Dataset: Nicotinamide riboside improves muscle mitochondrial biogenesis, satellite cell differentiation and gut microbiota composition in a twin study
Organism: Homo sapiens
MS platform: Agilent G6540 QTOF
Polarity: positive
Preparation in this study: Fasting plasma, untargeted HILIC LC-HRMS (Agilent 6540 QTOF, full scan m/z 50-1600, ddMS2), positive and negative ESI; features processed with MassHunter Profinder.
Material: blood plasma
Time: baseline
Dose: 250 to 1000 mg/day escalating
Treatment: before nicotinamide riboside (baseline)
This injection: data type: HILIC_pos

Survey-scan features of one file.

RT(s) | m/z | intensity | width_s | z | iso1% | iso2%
193 | 306.278 | 3.9e2 | 10 | - | - | -
193 | 208.171 | 3.7e2 | 7 | - | - | -
193 | 193.143 | 3.7e2 | 7 | - | - | -
194 | 105.954 | 1.5e3 | 11 | - | - | -
194 | 575.503 | 7.0e2 | 4 | - | - | -
194 | 708.493 | 4.1e2 | 6 | - | - | -
194 | 498.401 | 4.1e2 | 6 | - | - | -
194 | 601.463 | 3.7e2 | 6 | - | - | -
195 | 212.142 | 8.1e2 | 6 | - | - | -
196 | 190.912 | 1.1e3 | 2 | - | - | -
196 | 112.895 | 9.3e2 | 2 | - | - | -
196 | 702.409 | 6.7e2 | 8 | - | - | -
196 | 466.292 | 5.3e2 | 6 | - | - | -
196 | 358.833 | 1.2e3 | 3 | - | - | -
196 | 526.754 | 1.1e3 | 3 | - | - | -
196 | 694.680 | 9.1e2 | 3 | - | - | -
197 | 189.053 | 1.1e3 | 4 | - | - | -
197 | 266.152 | 8.3e2 | 4 | - | - | -
197 | 376.299 | 7.2e2 | 4 | - | - | -
197 | 862.602 | 6.8e2 | 2 | - | - | -
197 | 948.559 | 4.3e2 | 3 | - | - | -
197 | 274.872 | 4.2e2 | 5 | - | - | -
197 | 422.303 | 1.1e3 | 4 | - | - | -
197 | 183.005 | 9.4e2 | 3 | - | - | -
197 | 575.492 | 7.7e2 | 9 | - | - | -
197 | 1030.526 | 5.6e2 | 2 | - | - | -
197 | 213.196 | 3.8e2 | 20 | - | - | -
198 | 796.613 | 2.2e3 | 7 | - | - | -
198 | 966.536 | 1.3e3 | 6 | - | - | -
198 | 517.351 | 1.0e3 | 9 | - | - | -
198 | 546.727 | 9.0e2 | 7 | - | - | -
198 | 630.689 | 6.6e2 | 7 | - | - | -
198 | 548.363 | 5.3e2 | 7 | - | - | -
198 | 603.523 | 5.0e2 | 9 | - | - | -
198 | 265.131 | 4.9e2 | 6 | - | - | -
198 | 1300.883 | 4.7e2 | 2 | - | - | -
199 | 1130.461 | 2.1e3 | 6 | - | - | -
199 | 459.307 | 2.0e3 | 8 | 1 | 37 | 15
199 | 1298.382 | 1.5e3 | 6 | 1 | 57 | -
199 | 1050.494 | 1.1e3 | 6 | - | - | -
199 | 882.578 | 1.0e3 | 7 | - | - | -
199 | 1174.440 | 9.9e2 | 6 | - | - | -
199 | 1385.343 | 8.1e2 | 6 | - | - | -
199 | 1049.500 | 7.8e2 | 6 | - | - | -
199 | 233.078 | 6.6e2 | 9 | - | - | -
199 | 881.575 | 6.2e2 | 6 | - | - | -
199 | 1091.477 | 6.1e2 | 5 | - | - | -
199 | 1256.405 | 4.4e2 | 5 | - | - | -
199 | 162.126 | 3.7e2 | 15 | - | - | -
199 | 460.769 | 2.2e3 | 7 | - | - | -
199 | 503.334 | 1.9e3 | 8 | 1 | 31 | -
199 | 1468.300 | 1.6e3 | 6 | 1 | 49 | -
199 | 371.256 | 1.5e3 | 10 | - | - | -
199 | 1134.457 | 1.5e3 | 6 | 1 | 26 | 20
199 | 429.297 | 1.4e3 | 9 | 1 | 26 | -
199 | 1302.378 | 1.4e3 | 6 | 1 | 27 | -
199 | 1386.341 | 1.3e3 | 6 | 1 | 44 | 38
199 | 882.569 | 1.1e3 | 7 | - | - | -
199 | 1466.304 | 1.1e3 | 5 | 1 | 65 | -
199 | 1553.266 | 8.4e2 | 5 | 1 | 130 | 48
199 | 1550.267 | 7.8e2 | 7 | 1 | 74 | -
199 | 1257.409 | 7.6e2 | 6 | 1 | 98 | 87
199 | 1426.324 | 7.2e2 | 6 | 1 | 91 | 77
199 | 1341.362 | 6.6e2 | 5 | - | - | -
199 | 577.372 | 6.6e2 | 7 | - | - | -
199 | 357.240 | 6.4e2 | 10 | - | - | -
199 | 1132.965 | 5.8e2 | 5 | 2 | 197 | -
199 | 1510.286 | 4.5e2 | 5 | - | - | -
199 | 1472.300 | 4.1e2 | 6 | - | - | -
199 | 1174.944 | 4.1e2 | 4 | - | - | -
199 | 1172.440 | 3.9e2 | 4 | - | - | -
199 | 549.360 | 3.7e2 | 4 | - | - | -
200 | 385.272 | 1.6e3 | 9 | 1 | 19 | -
200 | 1382.343 | 1.5e3 | 6 | 1 | 49 | -
200 | 1089.472 | 7.6e2 | 7 | - | - | -
200 | 1052.493 | 5.0e2 | 5 | - | - | -
200 | 1344.358 | 4.0e2 | 4 | - | - | -
200 | 534.347 | 3.8e2 | 4 | - | - | -
200 | 1214.419 | 1.9e3 | 7 | 1 | 57 | -
200 | 1047.500 | 1.3e3 | 6 | - | - | -
200 | 1089.483 | 9.5e2 | 6 | 1 | 92 | -
200 | 376.807 | 9.2e2 | 7 | - | - | -
200 | 591.385 | 9.2e2 | 7 | 1 | 46 | -
200 | 921.555 | 9.1e2 | 3 | 1 | 73 | -
200 | 714.650 | 8.2e2 | 7 | - | - | -
200 | 294.842 | 7.3e2 | 5 | - | - | -
200 | 635.413 | 7.0e2 | 9 | - | - | -
200 | 1425.328 | 5.1e2 | 5 | - | - | -
200 | 1216.909 | 4.8e2 | 3 | 2 | 185 | -
200 | 1220.410 | 4.7e2 | 5 | - | - | -
200 | 621.397 | 4.1e2 | 7 | - | - | -
200 | 1553.763 | 3.8e2 | 5 | 2 | 286 | -
200 | 1216.929 | 3.7e2 | 5 | - | - | -
201 | 628.691 | 2.0e3 | 7 | - | - | -
201 | 1384.343 | 1.9e3 | 6 | - | - | -
201 | 401.266 | 1.1e3 | 9 | 1 | 31 | -
201 | 798.610 | 9.0e2 | 7 | - | - | -
201 | 1175.437 | 7.9e2 | 5 | 1 | 66 | -
201 | 504.333 | 6.2e2 | 6 | - | - | -
201 | 1593.244 | 6.1e2 | 5 | 1 | 100 | 109
